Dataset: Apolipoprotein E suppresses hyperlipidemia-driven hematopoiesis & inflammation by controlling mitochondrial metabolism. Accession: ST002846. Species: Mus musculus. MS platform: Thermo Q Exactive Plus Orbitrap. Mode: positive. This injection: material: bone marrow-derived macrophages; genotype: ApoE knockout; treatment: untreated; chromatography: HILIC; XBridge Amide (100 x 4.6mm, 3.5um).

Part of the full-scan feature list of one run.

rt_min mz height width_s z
8.49 352.1236 8.5e4 17 -
8.49 83.0628 8.0e4 24 -
8.49 305.0977 7.1e4 10 -
8.49 481.2108 6.5e4 7 -
8.49 262.2010 6.4e4 10 -
8.52 242.0786 5.9e5 15 1
8.52 123.0439 4.8e5 17 -
8.52 148.0967 3.7e5 17 -
8.52 205.1210 3.6e5 12 -
8.52 182.0894 2.2e5 17 -
8.52 147.0439 2.1e5 17 -
8.52 132.0880 1.6e5 17 -
8.52 241.1032 1.5e5 15 -
8.52 295.0360 1.3e5 13 -
8.52 183.0781 1.3e5 13 -
8.52 257.9926 1.1e5 13 -
8.52 336.0124 7.9e4 12 -
8.52 158.0123 7.1e4 20 -
8.52 109.0759 6.7e4 22 -
8.52 387.1791 5.8e4 27 -
8.52 112.0617 5.6e4 19 -
8.52 121.0647 5.4e4 13 -
8.55 224.1854 5.4e5 99 -
8.55 207.1588 4.9e5 96 1
8.55 193.9979 4.4e5 18 -
8.55 106.0456 2.2e5 59 -
8.55 279.0629 2.1e5 15 -
8.55 245.1492 1.3e5 12 -
8.55 182.0878 1.3e5 17 -
8.55 234.0268 1.2e5 8 -
8.55 257.0807 1.2e5 15 -
8.55 204.1015 1.1e5 7 -
8.55 204.1413 1.1e5 8 -
8.55 263.0851 1.1e5 15 -
8.55 260.0271 1.1e5 13 -
8.55 168.0627 8.8e4 12 -
8.55 207.0777 8.6e4 29 -
8.55 244.0530 8.2e4 15 -
8.55 238.0323 7.4e4 12 -
8.55 386.1232 7.0e4 15 -
8.55 275.0533 7.0e4 12 -
8.55 119.0919 6.6e4 10 -
8.55 98.0712 5.3e4 41 -
8.58 265.1231 2.3e5 13 -
8.58 335.1056 1.5e5 8 -
8.58 97.0760 1.2e5 93 -
8.58 316.1361 8.5e4 10 -
8.58 228.2320 7.8e4 25 -
8.58 129.1384 7.7e4 20 -
8.58 195.9959 7.0e4 13 -
8.58 66.0339 6.7e4 66 -
8.58 392.2453 6.3e4 39 -
8.58 80.0494 5.8e4 29 -
8.58 298.0566 5.3e4 10 -
8.61 104.0705 4.4e5 54 -
8.61 307.0953 2.4e5 8 -
8.61 267.1269 1.4e5 10 -
8.61 243.9184 1.3e5 7 -
8.61 359.1238 1.3e5 15 -
8.61 84.0573 9.2e4 40 -
8.61 261.0481 7.6e4 10 -
8.61 288.0870 7.3e4 20 -
8.61 227.0692 6.9e4 22 -
8.64 243.1006 1.1e6 10 -
8.64 164.1280 5.2e5 8 -
8.64 168.0436 2.9e5 17 -
8.64 126.0149 2.8e5 20 -
8.64 187.9562 1.2e5 15 -
8.64 66.2768 9.1e4 8 -
8.66 146.1650 1.0e6 24 1
8.66 169.9856 8.6e5 13 -
8.66 126.0161 7.2e5 15 -
8.66 106.0861 2.2e5 12 -
8.66 211.0120 2.1e5 13 -
8.66 294.9999 2.0e5 10 -
8.66 139.0978 1.7e5 8 -
8.66 287.0480 1.1e5 12 -
8.66 286.9981 1.0e5 8 -
8.66 211.2728 7.6e4 22 -
8.66 457.9704 7.3e4 7 -
8.69 398.0322 7.9e5 10 -
8.69 126.0278 7.8e5 17 -
8.69 246.0217 5.7e5 14 -
8.69 189.0301 5.1e5 14 -
8.69 126.0291 3.5e5 17 -
8.69 273.0180 2.9e5 12 -
8.69 330.0095 2.8e5 10 -
8.69 561.0026 1.7e5 10 -
8.69 332.9554 1.5e5 15 -
8.69 163.0977 1.4e5 8 -
8.69 137.0709 1.3e5 8 -
8.69 420.0145 1.3e5 8 -
8.69 158.1651 1.1e5 22 -
8.69 276.1436 1.1e5 17 -
8.69 204.9949 9.3e4 10 -
8.69 314.0316 8.9e4 10 -
8.69 140.0818 8.5e4 10 -
8.72 241.1543 1.0e6 10 -
8.72 248.1490 9.5e5 10 -
8.72 435.9885 4.2e5 12 -
8.72 393.0772 3.4e5 12 -
8.72 523.0474 2.9e5 8 -
8.72 501.0652 2.8e5 12 -
8.72 518.0916 2.8e5 10 -
8.72 230.0442 2.6e5 14 -
8.72 126.0133 1.8e5 17 -
8.72 262.9774 1.6e5 29 -
8.72 626.0785 1.2e5 7 -
8.72 400.0280 8.7e4 7 -
8.72 265.0167 6.9e4 10 -
8.72 365.1563 6.8e4 10 -
8.75 282.1192 9.0e5 7 1
8.75 310.9738 6.4e5 13 -
8.75 108.0113 5.9e5 17 -
8.75 127.0188 5.5e5 17 -
8.75 126.0375 2.3e5 15 -
8.75 125.9699 2.1e5 15 -
8.75 185.0587 1.9e5 17 -
8.75 163.9694 1.8e5 10 -
8.75 267.9624 1.2e5 17 -
8.75 312.9708 9.8e4 12 -
8.75 598.9574 9.4e4 8 -
8.75 80.9636 6.3e4 10 -
8.78 539.0213 9.5e5 12 1
8.78 375.0976 8.0e5 10 -
8.78 402.0972 5.8e5 10 -
8.78 576.9763 4.5e5 10 -
8.78 304.0607 3.3e5 12 -
8.78 446.1345 3.1e5 8 -
8.78 473.9443 2.8e5 12 -
8.78 331.0605 2.7e5 10 -
8.78 701.9887 2.0e5 10 -
8.78 350.9265 1.9e5 12 -
8.78 350.1105 1.9e5 7 -
8.78 664.0347 1.8e5 10 -
8.78 156.0419 1.7e5 27 -
8.78 165.9301 1.4e5 10 -
8.78 739.9449 1.3e5 7 -
8.78 346.0711 1.3e5 13 -
8.78 152.0221 1.1e5 24 -
8.78 302.9717 1.1e5 17 -
8.78 245.9679 1.1e5 15 -
8.78 318.0763 1.1e5 10 -
8.78 182.0480 9.6e4 10 -
8.78 241.0847 8.7e4 10 -
8.78 167.0408 8.1e4 8 -
8.78 277.1043 7.2e4 8 -
8.80 189.9874 1.1e6 10 -
8.80 489.9182 9.4e5 10 -
8.80 614.9317 3.6e5 8 -
8.80 652.8878 3.4e5 8 -
8.80 288.9919 3.4e5 12 -
8.80 491.9155 3.3e5 8 -
8.80 511.8998 3.1e5 10 -
8.80 446.9063 2.9e5 10 -
8.80 352.9574 2.3e5 8 -
8.80 223.9718 2.1e5 8 -
8.80 126.0308 2.1e5 13 -
8.80 578.9727 1.7e5 8 -
8.80 359.9222 1.5e5 13 -
8.80 259.8920 1.4e5 22 -
8.80 201.9213 1.4e5 10 -
8.80 242.0897 1.3e5 20 -
8.80 176.0082 1.3e5 19 -
8.80 84.9112 1.2e5 15 -
8.80 616.9289 1.2e5 7 -
8.80 513.8967 1.0e5 7 -
8.83 527.8742 8.6e5 10 -
8.83 466.9082 4.5e5 8 -
8.83 287.9643 3.9e5 8 -
8.83 201.9433 3.8e5 10 -
8.83 529.8712 3.5e5 10 -
8.83 531.9018 3.1e5 7 -
8.83 201.9258 2.9e5 12 -
8.83 370.9286 2.6e5 8 -
8.83 163.9847 2.5e5 12 -
8.83 438.8361 2.5e5 12 -
8.83 690.8431 2.5e5 10 -
8.83 368.8979 2.0e5 8 -
8.83 654.8844 2.0e5 8 -
8.83 692.8405 1.9e5 7 -
8.83 440.8330 1.7e5 12 -
8.83 385.9409 1.7e5 8 -
8.83 261.9455 1.5e5 18 -
8.83 167.9715 1.2e5 10 -
8.83 62.0602 1.1e5 25 -
8.83 343.9459 8.7e4 12 -
8.83 279.8608 7.6e4 8 -
8.83 233.0781 7.0e4 12 -
8.86 136.9340 8.3e5 12 -
8.86 381.9129 8.2e5 12 -
8.86 275.8659 8.0e5 13 -
8.86 401.9147 7.2e5 8 -
8.86 464.8780 5.2e5 10 -
8.86 277.8632 4.3e5 15 -
8.86 625.8496 3.8e5 8 -
8.86 136.9326 2.9e5 13 -
8.86 202.9324 2.9e5 10 -
8.86 303.9056 2.5e5 10 -
8.86 164.9771 2.3e5 13 -
8.86 205.9274 2.3e5 13 -
8.86 564.8842 2.2e5 7 -
8.86 499.8917 2.0e5 7 -
8.86 285.9343 2.0e5 13 -
8.86 536.8127 1.7e5 7 -
8.86 627.8480 1.6e5 7 -
8.86 354.9517 1.5e5 13 -
8.86 481.8882 1.3e5 8 -
8.86 136.9283 1.3e5 13 -
8.86 457.8988 1.2e5 8 -
8.86 126.0069 1.1e5 17 -
8.89 136.9443 7.7e5 12 -
8.89 560.8567 7.3e5 8 -
8.89 658.8331 4.3e5 7 -
8.89 201.9236 3.8e5 12 -
8.89 79.9916 3.7e5 20 -
8.89 562.8545 3.1e5 10 -
8.89 245.1145 2.0e5 29 -
8.89 660.8310 2.0e5 8 -
8.89 723.8264 1.9e5 7 -
8.89 403.9126 1.8e5 8 -
8.89 79.9928 1.8e5 13 -
8.89 383.9104 1.7e5 12 -
8.89 544.8836 1.6e5 10 -
8.89 136.9580 1.4e5 13 -
8.89 821.8022 1.4e5 7 -
8.89 136.9525 1.3e5 8 -
8.92 593.8407 1.0e6 8 -
8.92 166.9505 8.0e5 18 -
8.92 278.9513 6.4e5 20 1
8.92 691.8160 6.1e5 7 -
8.92 234.9046 4.9e5 12 -
8.92 595.8387 4.5e5 10 -
8.92 373.8427 3.9e5 12 -
8.92 479.8901 3.8e5 12 -
8.92 577.8666 3.4e5 7 -
8.92 79.9872 3.1e5 17 -
8.92 756.8091 3.0e5 8 -
8.92 693.8151 2.8e5 8 -
8.92 289.9589 2.8e5 12 -
8.92 375.8397 2.3e5 12 -
8.92 122.9244 2.3e5 15 -
8.92 136.9219 2.3e5 13 -
8.92 473.8172 2.1e5 10 -
8.92 474.9060 2.0e5 15 -
8.92 318.8779 1.8e5 10 -
8.92 234.9329 1.7e5 12 -
8.92 193.9804 1.7e5 13 -
8.92 98.0002 1.6e5 22 -
8.92 264.9274 1.5e5 8 -
8.92 378.9260 1.5e5 17 -
8.92 138.9324 1.5e5 10 -
8.92 401.8824 1.4e5 8 -
8.92 387.9359 1.4e5 10 -
8.92 168.9486 1.3e5 17 -
8.92 499.8593 1.3e5 8 -
8.92 667.7723 1.1e5 7 -
8.92 139.9145 1.1e5 17 -
8.92 572.8822 1.0e5 10 -
8.92 257.8997 9.5e4 13 -
8.92 123.9198 9.5e4 12 -
8.92 100.1120 7.9e4 15 -
8.92 79.9816 7.9e4 10 -
8.94 238.9131 1.1e6 12 -
8.94 626.8234 9.9e5 8 -
8.94 210.8725 9.7e5 12 -
8.94 196.9611 8.9e5 15 -
8.94 140.9362 8.6e5 15 -
8.94 512.8737 7.8e5 12 1
8.94 336.8893 7.3e5 10 -
8.94 406.8260 5.2e5 10 -
8.94 628.8219 4.9e5 8 -
8.94 212.8699 4.9e5 12 -
8.94 724.7998 4.1e5 8 -
8.94 116.8907 3.4e5 17 -
8.94 121.0162 2.8e5 17 -
8.94 471.8196 2.7e5 10 -
8.94 434.8662 2.5e5 12 -
8.94 604.7781 2.0e5 7 -
8.94 165.9666 2.0e5 13 -
8.94 208.0135 2.0e5 19 -
8.94 220.9014 1.8e5 10 -
8.94 80.9867 1.7e5 15 -
8.94 612.8478 1.7e5 7 -
8.94 726.7979 1.7e5 8 -
8.94 532.8443 1.6e5 8 -
8.94 319.0183 1.6e5 8 -
8.94 789.7930 1.6e5 8 -
8.94 198.9594 1.4e5 13 -
8.94 569.7958 1.4e5 8 -
8.94 312.9015 1.3e5 20 -
8.94 140.9424 1.3e5 10 -
8.94 571.7927 1.0e5 7 -
8.94 152.9349 8.9e4 15 -
8.94 351.0615 7.9e4 8 -
8.94 410.8215 7.5e4 7 -
8.94 164.9350 7.0e4 13 -
8.97 610.8494 3.3e5 10 -
8.97 504.8033 2.8e5 10 -
8.97 70.0652 2.2e5 39 -
8.97 312.8445 1.9e5 10 -
8.97 602.7796 1.8e5 7 -
8.97 178.8733 1.7e5 12 -
8.97 313.1059 1.6e5 10 -
8.97 322.9479 1.5e5 7 -
8.97 136.9501 1.5e5 13 -
8.97 708.8256 1.5e5 7 -
8.97 390.8520 1.5e5 10 -
8.97 77.9263 1.1e5 13 -
8.97 630.8203 1.1e5 7 -
8.97 372.8286 8.1e4 7 -
9.00 136.9468 7.2e5 13 -
9.00 392.9056 6.6e5 17 -
9.00 176.8751 6.6e5 12 -
9.00 284.9921 4.9e5 8 -
9.00 376.9288 4.9e5 20 -
9.00 94.9295 4.0e5 13 -
9.00 408.8237 3.8e5 12 -
9.00 282.9797 2.8e5 17 -
9.00 136.9485 2.6e5 15 -
9.00 490.8827 2.4e5 12 -
9.00 506.8006 2.3e5 10 -
9.00 136.8824 1.7e5 12 -
9.00 182.9456 1.6e5 8 -
9.00 290.8832 1.4e5 10 -
9.00 296.9270 1.4e5 25 -
9.00 248.9923 1.3e5 8 -
9.00 488.8292 1.1e5 7 -
9.00 492.8808 1.0e5 8 -
9.00 284.8048 9.6e4 8 -
9.00 279.0933 7.3e4 8 -
9.00 318.9561 6.8e4 7 -
9.00 158.0809 5.6e4 10 -
9.03 294.9289 9.0e5 22 -
9.03 156.0785 5.3e5 8 -
9.03 292.8753 3.3e5 14 -
9.03 398.9224 3.0e5 14 -
9.03 294.8728 1.9e5 14 -
9.03 496.8994 1.3e5 10 -
9.03 394.9036 1.3e5 17 -
9.03 286.8022 7.8e4 7 -
9.03 204.1341 6.0e4 7 -
9.03 360.0868 5.3e4 7 -
9.03 120.0655 5.2e4 10 -
9.03 458.9331 5.1e4 7 -
9.06 279.1102 7.2e5 14 1
9.06 237.9786 7.1e5 39 -
9.06 196.9521 2.7e5 37 -
9.06 232.0732 1.2e5 8 -
9.06 277.1045 1.0e5 8 -
9.06 233.0783 9.5e4 8 -
9.06 83.0627 7.7e4 7 -
9.06 189.0523 7.5e4 7 -
9.06 318.0765 6.8e4 7 -
9.06 120.9704 4.3e4 7 -
9.08 281.0895 9.2e5 12 1
9.08 118.1226 5.7e5 10 -
9.08 146.1650 4.9e5 9 -
9.08 210.0525 2.9e5 9 -
9.08 160.9013 1.4e5 10 -
9.08 294.0735 1.0e5 9 -
9.08 194.8986 9.6e4 10 -
9.08 224.0879 8.8e4 14 -
9.08 184.0453 8.6e4 12 -
9.08 108.0681 7.7e4 15 -
9.08 240.0648 6.4e4 7 -
9.08 113.1072 4.9e4 7 -
9.11 96.9217 9.2e5 8 -
9.11 241.0082 7.7e5 8 -
9.11 301.0293 7.4e5 10 -
9.11 144.0420 5.7e5 9 -
9.11 74.0600 5.5e5 41 -
9.11 241.1544 3.2e5 10 -
9.11 360.9566 2.6e5 9 -
9.11 247.1660 2.0e5 9 -
9.11 302.9438 2.0e5 10 -
9.11 219.0261 9.8e4 10 -
9.11 229.1545 9.3e4 7 -
9.11 141.0656 7.4e4 7 -
9.11 238.0474 6.1e4 7 -
9.11 158.1539 4.9e4 10 -
9.14 222.0048 1.1e6 8 -
9.14 382.9488 4.8e5 7 -
9.14 263.1367 3.9e5 7 -
9.14 230.0956 3.3e5 10 -
9.14 98.9187 2.4e5 8 -
9.14 180.9873 2.3e5 12 -
9.14 180.9783 1.8e5 8 -
9.14 150.9767 1.5e5 7 -
9.17 344.9842 1.0e6 8 -
9.17 262.9817 8.2e5 8 -
9.17 260.9279 6.7e5 7 -
9.17 169.9858 5.1e5 7 -
9.17 247.0039 4.3e5 8 -
9.17 161.9927 3.8e5 15 -
9.17 411.0095 3.7e5 7 -
9.17 128.0705 2.8e5 28 -
9.17 252.0776 2.8e5 7 -
9.17 206.0273 2.7e5 7 -
9.17 359.1239 2.4e5 7 -
